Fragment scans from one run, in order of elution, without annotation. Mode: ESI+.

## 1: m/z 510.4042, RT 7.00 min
{102.068;10, 127.147;7, 133.089;15, 143.108;13, 164.150;8, 177.090;8, 211.165;7, 222.153;7, 255.230;100, 256.235;14, 257.243;7, 280.815;7, 281.263;8, 286.810;7, 305.159;9, 316.239;7, 359.975;8, 368.165;8, 369.211;7, 386.219;8, 397.285;13, 409.266;7, 439.329;7, 445.799;7, 448.308;8, 453.272;7, 456.363;7, 467.056;8, 467.808;8, 469.159;8, 485.811;11, 493.371;14, 498.340;7, 503.845;7, 504.407;8, 510.401;14}

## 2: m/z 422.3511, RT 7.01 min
{109.107;10, 123.115;8, 133.086;6, 134.088;7, 153.099;8, 163.109;7, 182.086;8, 239.149;7, 240.153;8, 255.233;100, 256.238;23, 314.199;8, 337.103;9, 339.293;8, 375.231;7, 377.324;7, 391.253;8, 403.091;7, 405.317;18, 406.331;8, 408.341;9, 420.271;8, 420.356;7, 422.354;7}

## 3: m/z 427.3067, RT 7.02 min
{188.129;11, 203.170;6, 217.197;6, 223.099;7, 257.248;5, 263.132;8, 300.289;7, 303.290;8, 322.907;6, 358.205;9, 368.356;8, 380.195;8, 381.227;5, 383.302;7, 385.228;6, 407.193;6, 411.356;12, 427.305;100}

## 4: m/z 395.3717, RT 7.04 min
{95.084;14, 97.102;9, 105.070;22, 117.072;9, 131.086;9, 133.086;20, 139.152;9, 145.101;17, 149.136;8, 151.147;8, 152.104;9, 157.103;9, 159.118;14, 173.131;20, 175.149;14, 177.111;11, 179.179;8, 183.212;12, 187.151;13, 195.123;53, 196.127;8, 197.126;9, 227.046;9, 246.161;9, 255.210;28, 275.276;8, 278.153;9, 283.240;9, 285.170;8, 310.170;10, 346.680;11, 375.222;9, 377.327;73, 378.328;25, 393.211;14, 395.368;100}

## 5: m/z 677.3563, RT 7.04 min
{107.052;10, 116.089;9, 140.066;9, 141.115;8, 195.102;8, 203.111;8, 225.016;8, 239.082;8, 243.145;9, 260.780;11, 265.103;9, 287.158;9, 315.021;8, 321.227;10, 321.922;8, 329.262;8, 333.169;8, 337.105;17, 353.149;8, 365.133;14, 366.139;8, 379.258;8, 399.241;15, 439.316;9, 473.325;8, 483.282;9, 486.706;13, 514.383;11, 519.169;8, 547.393;8, 557.402;19, 558.415;11, 672.211;8, 675.323;9, 675.464;13, 677.351;100}

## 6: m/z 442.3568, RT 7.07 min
{104.078;4, 105.078;5, 106.071;5, 107.085;5, 112.075;4, 114.050;4, 119.088;6, 129.983;5, 143.996;5, 159.948;5, 170.120;5, 188.128;100, 189.131;26, 199.124;5, 204.081;4, 206.080;4, 206.142;16, 207.138;7, 215.124;5, 217.106;6, 220.113;5, 220.169;5, 297.076;4, 297.248;4, 310.160;4, 311.109;5, 322.164;4, 335.929;6, 395.227;5, 424.343;5, 427.367;5, 433.700;5, 439.322;4, 440.400;6, 442.354;24}

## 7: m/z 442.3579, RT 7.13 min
{96.080;6, 103.058;7, 128.061;6, 139.112;6, 140.110;6, 142.083;6, 145.105;6, 158.121;7, 170.115;5, 175.151;5, 188.128;100, 189.137;10, 190.136;4, 196.123;5, 206.140;32, 207.149;6, 287.279;6, 297.242;5, 308.143;9, 312.296;5, 313.217;6, 376.181;5, 396.334;7, 424.336;10, 425.340;5, 439.306;10, 440.324;5}

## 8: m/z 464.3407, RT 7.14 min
{116.065;78, 119.081;70, 124.086;100, 173.134;74, 209.125;78, 225.204;70, 226.046;74, 251.172;81, 265.051;70, 299.252;74, 323.300;74, 333.212;81, 369.101;96, 403.175;70, 421.188;67, 462.316;81}

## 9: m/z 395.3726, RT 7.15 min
{95.085;6, 105.050;5, 105.071;9, 106.073;5, 107.087;5, 117.071;5, 119.083;6, 123.117;6, 129.070;5, 131.083;6, 133.101;7, 141.114;11, 143.079;5, 145.100;21, 146.100;9, 147.118;6, 152.150;5, 159.116;13, 161.133;7, 173.133;9, 191.143;5, 195.123;9, 199.143;6, 227.178;5, 235.206;5, 241.190;10, 249.271;5, 261.258;8, 275.271;8, 299.272;5, 308.141;7, 311.184;7, 329.153;6, 365.853;5, 385.707;5, 395.367;100}

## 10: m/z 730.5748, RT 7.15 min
{124.082;14, 133.085;35, 146.095;25, 168.105;15, 173.153;29, 177.112;45, 199.125;17, 207.134;11, 231.195;14, 243.121;12, 265.170;21, 267.176;11, 276.159;16, 282.196;16, 295.690;15, 298.187;13, 309.191;12, 320.870;11, 329.207;11, 334.795;13, 335.221;19, 341.347;12, 347.280;15, 356.292;12, 362.723;11, 377.030;11, 421.239;12, 425.864;11, 434.267;11, 469.331;11, 474.280;13, 490.510;12, 691.433;12, 701.387;12, 713.541;16, 730.565;100}

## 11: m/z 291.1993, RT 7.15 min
{90.047;3, 102.046;6, 103.055;7, 104.056;2, 105.071;2, 118.041;18, 119.046;3, 129.042;2, 133.065;18, 134.068;10, 138.012;2, 146.036;2, 160.832;2, 161.060;100, 162.064;11, 179.069;39, 180.074;4}

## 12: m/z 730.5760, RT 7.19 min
{105.070;11, 108.071;10, 121.029;11, 131.071;10, 144.077;12, 173.154;23, 221.136;12, 224.125;10, 226.983;10, 231.198;22, 231.229;10, 232.200;14, 286.175;11, 294.208;11, 298.249;11, 311.196;11, 315.720;11, 320.190;10, 347.732;11, 352.213;13, 373.891;12, 378.309;12, 384.962;11, 385.224;14, 426.706;10, 433.266;12, 433.311;10, 434.728;10, 435.175;11, 480.299;14, 563.303;12, 699.088;10, 713.534;17, 714.540;13, 728.421;11, 730.568;100}

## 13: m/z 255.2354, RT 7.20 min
{91.056;7, 93.069;11, 95.084;28, 97.065;11, 97.101;8, 109.102;27, 111.080;22, 111.115;8, 115.072;16, 121.101;30, 122.105;10, 123.117;29, 125.097;18, 125.132;7, 127.152;11, 129.089;8, 135.118;43, 137.132;29, 139.112;21, 139.146;8, 140.119;9, 141.123;10, 143.108;14, 149.133;32, 150.139;15, 153.127;29, 163.148;33, 167.143;35, 177.164;22, 181.160;19, 195.175;8, 195.210;10, 219.212;100, 220.211;18, 237.220;57, 238.223;18}

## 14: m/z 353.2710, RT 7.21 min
{94.959;6, 99.964;6, 100.081;5, 118.087;5, 137.063;5, 161.095;5, 180.015;6, 185.999;4, 197.070;9, 198.020;5, 199.022;8, 203.017;5, 217.039;8, 218.033;5, 219.031;4, 241.072;5, 311.187;5, 313.177;16, 314.177;4, 331.189;6, 331.300;4, 332.195;6, 350.764;5, 351.214;10, 353.267;100}

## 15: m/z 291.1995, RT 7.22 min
{118.042;8, 133.065;13, 161.060;100, 162.064;10, 179.070;54, 180.074;6}

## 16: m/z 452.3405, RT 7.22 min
{91.054;7, 95.091;5, 117.072;4, 127.040;6, 133.082;4, 135.119;5, 143.108;5, 145.051;9, 149.130;5, 161.057;6, 163.056;5, 177.114;4, 188.123;8, 197.129;5, 223.093;6, 229.189;5, 239.076;6, 255.242;7, 281.245;7, 283.252;5, 331.151;5, 370.297;4, 407.297;5, 408.339;4, 435.326;6, 435.371;4, 445.450;5, 449.285;4, 450.318;4, 450.403;5, 450.825;8, 452.334;100}

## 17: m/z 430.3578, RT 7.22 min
{125.078;6, 170.115;7, 171.120;5, 187.102;6, 188.129;100, 189.134;5, 190.127;5, 206.140;35, 260.995;5, 275.005;7, 281.248;12, 283.236;5, 286.253;5, 300.296;4, 319.735;6, 325.319;5, 329.153;5, 329.200;6, 336.286;5, 397.290;4, 412.339;6, 413.342;5, 428.289;7, 430.352;38}

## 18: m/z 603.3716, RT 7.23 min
{126.138;3, 133.088;5, 154.072;3, 177.111;6, 190.123;4, 201.146;3, 221.141;9, 236.149;3, 243.148;5, 244.162;3, 254.140;5, 266.159;3, 280.179;3, 287.184;3, 301.672;3, 308.139;3, 313.177;100, 314.178;15, 325.682;3, 325.782;3, 331.185;17, 332.195;3, 332.890;3, 335.689;3, 336.020;3, 336.246;3, 339.726;3, 362.977;4, 366.896;3, 394.263;3, 438.304;3, 450.745;3, 507.319;3, 510.844;3, 520.424;3, 571.320;3}

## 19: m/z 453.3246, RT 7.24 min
{112.092;22, 141.117;37, 177.112;21, 181.055;21, 187.156;21, 189.112;25, 228.931;21, 231.166;21, 240.147;27, 281.255;27, 311.141;22, 339.244;21, 370.293;22, 411.108;19, 413.274;27, 428.102;22, 439.349;21, 451.267;21, 451.329;21, 453.331;100}

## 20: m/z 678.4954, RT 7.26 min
{105.064;23, 124.083;23, 133.086;82, 138.035;25, 144.073;23, 159.122;26, 164.104;26, 178.115;45, 254.135;27, 276.171;25, 314.919;26, 326.903;29, 332.331;31, 343.010;28, 348.036;25, 352.725;26, 357.712;31, 364.721;23, 365.133;62, 370.282;26, 384.292;27, 401.684;26, 410.264;23, 428.767;22, 452.790;25, 458.792;24, 586.681;22, 601.324;26, 621.479;22, 648.719;24, 657.493;22, 674.542;22, 674.868;31, 676.436;37, 676.975;22, 678.486;100}

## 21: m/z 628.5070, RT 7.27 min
{102.068;8, 117.090;9, 124.081;19, 133.087;46, 144.076;7, 146.094;11, 155.099;11, 166.090;5, 168.106;8, 175.095;5, 177.111;57, 186.116;5, 188.103;12, 190.121;5, 199.123;12, 207.781;5, 210.118;12, 212.131;6, 219.124;6, 221.139;27, 232.129;5, 254.148;8, 265.165;10, 279.841;5, 285.282;5, 287.173;5, 298.173;7, 309.194;6, 329.303;6, 345.871;5, 352.217;5, 358.272;5, 415.255;6, 611.471;36, 612.476;15, 628.500;100}

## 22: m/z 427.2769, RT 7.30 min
{151.096;12, 152.096;8, 170.112;6, 177.109;6, 188.128;100, 189.134;10, 206.137;40, 249.092;6, 297.155;7, 305.142;6, 317.283;6, 324.316;4, 347.318;20, 347.368;6, 348.324;6, 355.291;7, 383.318;7, 384.193;41, 385.196;28, 386.198;13, 412.347;4, 425.363;7}

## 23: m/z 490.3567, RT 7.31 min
{126.044;8, 159.117;7, 189.002;8, 191.154;7, 225.031;8, 243.011;7, 245.905;7, 325.750;7, 345.204;10, 349.294;8, 413.330;11, 415.151;7, 455.335;6, 470.194;7, 471.346;5, 487.358;7, 488.365;8, 490.351;100}

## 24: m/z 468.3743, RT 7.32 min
{103.077;8, 124.083;11, 172.118;7, 188.129;100, 189.130;20, 206.137;24, 236.109;8, 249.137;7, 338.302;7, 347.224;9, 350.191;8, 351.311;7, 369.296;7, 391.340;7, 401.156;6, 428.182;8, 466.341;12}

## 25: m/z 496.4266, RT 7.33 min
{117.091;3, 127.150;5, 133.086;13, 134.097;3, 155.175;3, 163.074;3, 177.111;13, 191.143;3, 197.229;6, 198.237;3, 219.056;3, 221.141;3, 227.126;3, 231.204;4, 241.250;7, 265.164;5, 281.252;3, 283.174;29, 284.181;8, 285.181;3, 285.278;12, 326.281;4, 329.305;9, 366.303;4, 391.338;11, 413.217;4, 413.322;14, 414.332;8, 434.247;4, 435.368;5, 458.907;3, 479.394;100, 480.398;41, 481.397;4, 482.412;3, 496.422;37}

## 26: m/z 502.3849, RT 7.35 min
{103.042;16, 117.959;18, 144.075;17, 177.115;21, 213.928;15, 239.146;31, 283.261;14, 284.271;15, 296.192;18, 313.245;17, 313.280;17, 316.140;18, 323.257;17, 339.222;14, 356.288;19, 357.231;17, 397.157;12, 421.176;15, 437.446;17, 449.142;17, 456.191;10, 479.225;15, 498.939;22, 499.373;12, 502.379;100}

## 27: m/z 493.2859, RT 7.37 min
{110.066;8, 119.994;7, 124.085;8, 125.098;6, 129.094;7, 133.080;10, 149.131;8, 165.088;9, 169.009;9, 186.993;7, 195.102;7, 195.138;6, 210.891;7, 232.121;6, 283.174;13, 317.152;7, 339.220;7, 350.213;6, 367.293;6, 390.195;6, 391.338;5, 393.346;5, 397.253;6, 413.322;100, 414.325;26, 415.349;7, 436.352;9, 445.132;7, 450.201;5, 457.375;6, 479.394;18, 490.353;5, 491.362;5}

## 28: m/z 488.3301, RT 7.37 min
{123.062;7, 127.040;7, 133.086;4, 146.970;9, 149.137;8, 161.135;7, 168.106;8, 177.110;13, 195.123;14, 197.224;7, 201.166;7, 224.882;7, 241.881;7, 309.852;8, 325.248;7, 327.187;7, 336.811;9, 347.209;7, 371.316;7, 389.269;8, 391.343;100, 392.344;54, 393.340;14, 408.363;6, 455.370;10, 486.292;7}

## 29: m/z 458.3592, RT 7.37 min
{188.127;67, 189.133;92, 197.084;92, 209.116;100, 254.103;79, 293.233;100, 311.260;79, 315.169;87, 336.177;83, 412.195;92, 423.306;79, 423.345;83, 442.263;79, 442.376;79, 456.172;83}

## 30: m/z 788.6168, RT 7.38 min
{102.067;12, 115.113;12, 117.089;9, 133.089;12, 155.094;8, 166.160;8, 168.109;8, 173.154;11, 175.096;11, 175.137;8, 177.114;20, 221.138;10, 231.198;16, 246.158;8, 257.812;8, 265.164;12, 300.195;8, 305.180;8, 314.259;9, 345.877;9, 355.789;8, 418.935;12, 474.341;9, 494.261;8, 704.264;8, 707.688;8, 771.577;12, 772.579;12, 784.382;9, 785.525;8, 785.696;9, 785.897;11, 786.511;12, 786.723;8, 786.912;15, 788.611;100}

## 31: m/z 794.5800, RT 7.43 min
{133.082;26, 185.108;23, 244.949;24, 259.071;23, 273.100;26, 283.264;100, 294.928;23, 295.693;25, 300.227;30, 302.066;23, 321.825;23, 324.230;28, 341.256;28, 387.244;30, 452.329;25, 487.113;29, 559.290;18, 563.377;18, 590.357;23, 642.349;28, 679.479;19, 682.633;23, 690.039;31, 748.199;24, 761.746;24, 790.635;30, 791.623;23, 792.447;37, 792.561;18}

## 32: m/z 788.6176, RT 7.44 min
{111.042;4, 115.077;4, 115.111;7, 121.072;4, 133.093;4, 155.098;5, 157.117;9, 173.154;27, 174.154;4, 213.105;5, 214.143;5, 217.179;4, 231.195;20, 246.139;5, 261.220;5, 289.243;12, 291.193;5, 309.187;5, 309.218;7, 312.302;4, 326.270;5, 332.212;5, 340.213;4, 341.902;5, 456.699;6, 463.350;4, 466.341;4, 491.321;4, 549.297;4, 554.350;5, 581.851;5, 632.950;4, 771.585;17, 772.582;8, 786.549;5, 788.612;100}

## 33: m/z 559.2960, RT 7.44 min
{127.075;5, 142.940;9, 144.928;4, 151.037;4, 155.098;5, 160.951;5, 178.087;4, 195.063;4, 197.053;5, 201.934;4, 221.137;4, 235.096;5, 243.116;3, 306.846;5, 322.143;4, 331.183;5, 338.199;4, 347.254;4, 352.198;5, 391.275;4, 397.249;4, 434.868;5, 439.351;4, 440.344;4, 450.289;4, 474.142;4, 477.346;4, 480.415;6, 481.427;4, 490.357;4, 518.987;5, 531.270;4, 556.477;4, 557.401;4, 559.289;100}

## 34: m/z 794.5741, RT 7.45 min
{111.044;8, 133.082;10, 139.076;9, 146.091;10, 184.125;12, 218.077;8, 231.035;8, 283.122;9, 283.260;8, 311.081;8, 326.748;10, 327.208;9, 333.147;9, 343.754;9, 353.214;9, 353.256;7, 359.225;11, 400.736;15, 418.801;10, 438.287;10, 446.899;12, 447.300;16, 450.309;10, 473.307;8, 478.341;8, 479.299;8, 559.290;7, 722.958;9, 765.850;10, 771.539;9, 781.543;6, 787.519;8, 790.622;10, 791.570;13, 792.862;10, 794.562;100}

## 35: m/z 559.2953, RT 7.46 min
{117.091;3, 133.084;4, 142.938;6, 157.087;3, 177.118;2, 182.094;3, 188.102;3, 198.015;3, 199.093;3, 199.119;3, 237.066;3, 243.110;3, 257.219;3, 281.242;3, 283.170;3, 300.206;3, 307.201;3, 309.276;5, 310.283;5, 339.887;3, 367.281;3, 387.224;3, 395.144;3, 397.189;3, 424.348;3, 436.363;3, 439.340;4, 455.333;4, 457.332;3, 479.399;4, 480.429;10, 481.448;3, 483.469;3, 525.457;3, 557.380;4, 559.289;100}

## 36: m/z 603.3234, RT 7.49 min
{141.116;4, 142.939;3, 183.112;4, 195.057;5, 197.109;5, 206.134;4, 210.115;4, 239.091;6, 278.054;4, 292.685;6, 309.089;5, 364.258;7, 365.148;3, 448.047;5, 465.090;4, 477.299;3, 483.363;18, 484.367;6, 499.371;3, 500.358;6, 516.292;4, 523.399;4, 524.449;14, 525.456;5, 529.384;4, 562.105;4, 574.661;4, 603.317;100}

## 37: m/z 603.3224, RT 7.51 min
{105.070;2, 117.096;3, 124.086;2, 133.087;3, 139.076;2, 142.942;4, 177.170;2, 212.989;3, 221.134;4, 227.126;3, 239.087;3, 261.107;2, 285.286;4, 308.207;2, 311.181;3, 325.206;3, 344.207;2, 345.200;2, 349.231;3, 372.205;3, 391.256;3, 394.235;3, 409.298;3, 441.243;3, 472.299;2, 479.373;2, 483.367;4, 484.364;4, 515.136;3, 523.414;6, 524.456;7, 525.143;2, 525.466;5, 570.479;3, 578.093;2, 603.315;100}

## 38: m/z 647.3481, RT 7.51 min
{102.068;5, 107.007;5, 124.083;6, 126.064;5, 131.010;5, 133.024;4, 142.936;6, 154.003;4, 183.212;5, 190.113;4, 221.076;6, 232.133;7, 235.200;4, 239.089;8, 243.166;4, 250.154;5, 256.171;6, 276.137;5, 309.162;5, 317.712;6, 325.972;6, 350.700;7, 377.220;6, 384.241;5, 390.973;5, 397.261;5, 499.370;5, 527.392;35, 528.357;5, 528.399;11, 559.309;5, 568.392;6, 579.490;5, 643.387;5, 645.411;5, 647.341;100}

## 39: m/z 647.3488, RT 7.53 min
{102.071;25, 117.089;32, 133.087;77, 141.114;32, 142.935;30, 151.033;26, 155.100;26, 177.115;31, 199.126;26, 204.118;26, 211.093;26, 221.077;28, 221.137;39, 232.124;38, 239.084;35, 243.122;27, 252.145;26, 265.106;35, 275.157;32, 283.123;35, 312.215;28, 337.099;58, 340.015;26, 424.811;31, 428.960;26, 429.306;26, 480.004;26, 527.387;100, 528.399;37, 543.386;30, 544.384;35, 567.454;26, 569.487;31, 642.843;30, 645.425;34, 645.648;26}

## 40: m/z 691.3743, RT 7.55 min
{113.058;3, 133.082;3, 142.943;5, 143.070;3, 155.180;3, 156.102;3, 156.980;2, 158.999;2, 199.127;6, 210.118;2, 213.042;2, 283.110;4, 309.130;6, 309.173;3, 328.933;3, 336.753;3, 355.265;4, 363.215;3, 367.224;3, 379.234;3, 391.278;3, 411.658;3, 437.950;3, 447.778;3, 461.295;3, 483.364;3, 571.417;16, 572.425;7, 589.426;3, 590.431;4, 605.319;3, 612.484;6, 625.396;3, 672.453;3, 689.488;4, 691.367;100}

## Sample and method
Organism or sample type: Homo sapiens
Mass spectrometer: maXis
Study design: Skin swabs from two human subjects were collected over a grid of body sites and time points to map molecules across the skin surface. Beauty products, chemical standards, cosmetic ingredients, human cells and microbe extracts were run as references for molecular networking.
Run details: material: skin swab
Project: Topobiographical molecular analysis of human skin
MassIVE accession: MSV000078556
